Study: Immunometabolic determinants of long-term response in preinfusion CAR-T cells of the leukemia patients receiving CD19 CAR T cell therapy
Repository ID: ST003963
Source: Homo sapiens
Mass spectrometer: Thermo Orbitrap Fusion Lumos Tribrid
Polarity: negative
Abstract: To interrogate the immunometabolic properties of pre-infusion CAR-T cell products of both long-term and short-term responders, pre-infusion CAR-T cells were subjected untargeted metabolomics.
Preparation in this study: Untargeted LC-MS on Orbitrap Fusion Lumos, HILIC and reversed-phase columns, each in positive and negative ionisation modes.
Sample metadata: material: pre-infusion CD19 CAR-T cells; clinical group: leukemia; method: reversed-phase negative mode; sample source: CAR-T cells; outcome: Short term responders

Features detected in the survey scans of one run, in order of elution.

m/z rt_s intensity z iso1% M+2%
344.9996 709 1.6e5 - - -
222.9997 709 1.5e5 - - -
547.0044 709 1.5e5 - - -
573.0010 709 1.5e5 - - -
462.9862 709 1.5e5 - - -
197.0042 709 1.5e5 - - -
196.9862 709 1.5e5 - - -
329.0057 709 1.4e5 - - -
597.0009 709 1.4e5 - - -
509.0261 709 1.4e5 - - -
486.8777 709 1.4e5 - - -
116.9960 709 1.4e5 - - -
231.0057 709 1.4e5 - - -
603.0116 709 1.3e5 - - -
356.9815 709 1.3e5 - - -
370.9796 709 1.3e5 - - -
428.9824 709 1.3e5 - - -
542.9917 709 1.3e5 - - -
561.0202 709 1.3e5 - - -
252.9910 709 1.3e5 - - -
330.9842 709 1.3e5 - - -
645.0223 709 1.3e5 - - -
185.0034 709 1.2e5 - - -
255.0061 709 1.2e5 - - -
427.0217 709 1.2e5 - - -
641.0095 709 1.2e5 - - -
489.0201 709 1.2e5 - - -
445.0321 709 1.2e5 - - -
335.0148 709 1.2e5 - - -
357.0174 709 1.2e5 - - -
406.9800 709 1.2e5 - - -
564.9941 709 1.1e5 - - -
539.0177 709 1.1e5 - - -
501.0202 709 1.1e5 - - -
393.0189 709 1.1e5 - - -
459.0290 709 1.1e5 - - -
476.9827 709 1.1e5 - - -
549.0206 709 1.0e5 - - -
576.9946 709 1.0e5 - - -
425.0242 709 8.0e4 - - -
326.9904 710 3.8e5 - - -
368.9998 710 3.7e5 - - -
202.1124 710 3.6e5 - - -
376.9876 710 3.4e5 - - -
441.0001 710 3.2e5 - - -
274.9960 710 3.2e5 - - -
336.9936 710 3.0e5 - - -
324.9936 710 3.0e5 - - -
403.0029 710 2.7e5 - - -
204.9883 710 2.7e5 - - -
401.8994 710 2.6e5 - - -
433.0127 710 2.6e5 - - -
429.0007 710 2.5e5 - - -
444.9948 710 2.4e5 - - -
348.9935 710 2.4e5 - - -
427.0039 710 2.2e5 - - -
229.9013 710 2.1e5 - - -
352.9884 710 2.1e5 - - -
545.0073 710 2.1e5 - - -
477.0013 710 2.1e5 - - -
412.9887 710 2.0e5 - - -
273.0174 710 1.8e5 - - -
527.0169 710 1.8e5 - - -
467.0155 710 1.8e5 - - -
355.0025 710 1.8e5 - - -
507.0108 710 1.7e5 - - -
525.0014 710 1.7e5 - - -
402.9855 710 1.7e5 - - -
375.0085 710 1.7e5 - - -
550.9983 710 1.7e5 - - -
381.0193 710 1.6e5 - - -
387.0089 710 1.6e5 - - -
470.9915 710 1.5e5 - - -
361.0120 710 1.5e5 - - -
477.0196 710 1.5e5 - - -
508.9886 710 1.5e5 - - -
561.0009 710 1.5e5 - - -
441.0193 710 1.4e5 - - -
496.9888 710 1.4e5 - - -
407.0154 710 1.4e5 - - -
587.0165 710 1.4e5 - - -
409.0132 710 1.4e5 - - -
657.0239 710 1.3e5 - - -
499.0228 710 1.2e5 - - -
337.0112 710 1.2e5 - - -
185.9117 710 1.2e5 - - -
536.9821 710 1.1e5 - - -
567.0307 710 1.1e5 - - -
127.0015 710 1.1e5 - - -
520.9876 710 1.0e5 - - -
353.0244 710 9.9e4 - - -
430.9802 710 9.8e4 - - -
607.0250 710 9.6e4 - - -
510.9854 710 9.5e4 - - -
521.0263 710 9.5e4 - - -
585.0004 710 8.9e4 - - -
310.9794 710 8.6e4 - - -
142.9929 710 2.9e5 - - -
490.9977 710 2.3e5 - - -
241.0109 710 2.1e5 - - -
214.9940 710 2.0e5 - - -
154.9929 710 1.9e5 - - -
378.9845 710 1.8e5 - - -
623.0187 710 1.7e5 - - -
262.9941 710 1.6e5 - - -
549.0018 710 1.6e5 - - -
238.9952 710 1.5e5 - - -
574.9983 710 1.3e5 - - -
252.9915 710 1.3e5 - - -
262.9785 710 1.3e5 - - -
562.9968 710 1.3e5 - - -
527.0361 710 1.2e5 - - -
517.0332 710 1.0e5 - - -
463.0040 711 2.1e5 - - -
454.9792 711 1.3e5 - - -
615.0112 711 1.2e5 - - -
556.9881 711 1.1e5 - - -
341.0052 712 4.1e5 - - -
291.0080 712 4.0e5 - - -
391.0028 712 3.9e5 - - -
386.9910 712 3.5e5 - - -
244.9859 712 3.5e5 - - -
501.0010 712 3.4e5 - - -
231.9437 712 3.4e5 - - -
178.2931 712 3.3e5 - - -
473.0066 712 3.3e5 - - -
323.0144 712 2.8e5 - - -
201.0716 712 2.8e5 - - -
531.0108 712 2.7e5 - - -
186.9994 712 2.7e5 - - -
168.9899 712 2.7e5 - - -
370.9964 712 2.6e5 - - -
338.9903 712 2.6e5 - - -
294.9842 712 2.5e5 - - -
201.0733 712 2.4e5 - - -
118.9928 712 2.4e5 - - -
230.9870 712 2.3e5 - - -
514.9979 712 2.3e5 - - -
445.0130 712 2.3e5 - - -
364.9880 712 2.3e5 - - -
190.9941 712 2.2e5 - - -
415.0220 712 2.2e5 - - -
461.0072 712 2.1e5 - - -
385.0119 712 1.9e5 - - -
495.0297 712 1.9e5 - - -
573.0212 712 1.8e5 - - -
553.0146 712 1.8e5 - - -
535.0236 712 1.8e5 - - -
333.0180 712 1.8e5 - - -
450.9859 712 1.7e5 - - -
517.0133 712 1.7e5 - - -
600.9956 712 1.7e5 - - -
609.0015 712 1.7e5 - - -
529.0140 712 1.7e5 - - -
392.9830 712 1.6e5 - - -
528.9946 712 1.6e5 - - -
306.9846 712 1.6e5 - - -
416.9825 712 1.6e5 - - -
321.0181 712 1.6e5 - - -
440.9823 712 1.6e5 - - -
461.0255 712 1.6e5 - - -
451.0219 712 1.5e5 - - -
486.9853 712 1.4e5 - - -
543.0303 712 1.4e5 - - -
452.9825 712 1.4e5 - - -
575.0171 712 1.3e5 - - -
525.0200 712 1.2e5 - - -
418.9807 712 1.2e5 - - -
483.0281 712 1.1e5 - - -
464.9827 712 1.1e5 - - -
449.0240 712 1.1e5 - - -
435.0274 712 1.1e5 - - -
367.9195 712 1.0e5 - - -
325.0109 712 9.7e4 - - -
201.3520 712 3.5e5 - - -
466.9980 712 2.6e5 - - -
563.0177 712 2.1e5 - - -
254.9875 712 1.8e5 - - -
447.1354 712 1.7e5 - - -
272.9981 712 1.7e5 - - -
607.0053 712 1.6e5 - - -
281.0046 712 1.6e5 - - -
460.9885 712 1.5e5 - - -
497.0256 712 1.5e5 - - -
627.0316 712 1.5e5 - - -
523.0235 712 1.5e5 - - -
390.9857 712 1.5e5 - - -
589.0157 712 1.5e5 - - -
530.9915 712 1.4e5 - - -
835.0327 712 1.4e5 - - -
380.9826 712 1.4e5 - - -
625.0149 712 1.3e5 - - -
345.0170 712 1.2e5 - - -
529.0327 712 1.1e5 - - -
552.9940 712 1.1e5 - - -
500.9829 712 1.1e5 - - -
579.0307 712 1.1e5 - - -
473.0260 712 9.1e4 - - -
679.0272 712 8.8e4 - - -
134.8949 713 3.6e5 - - -
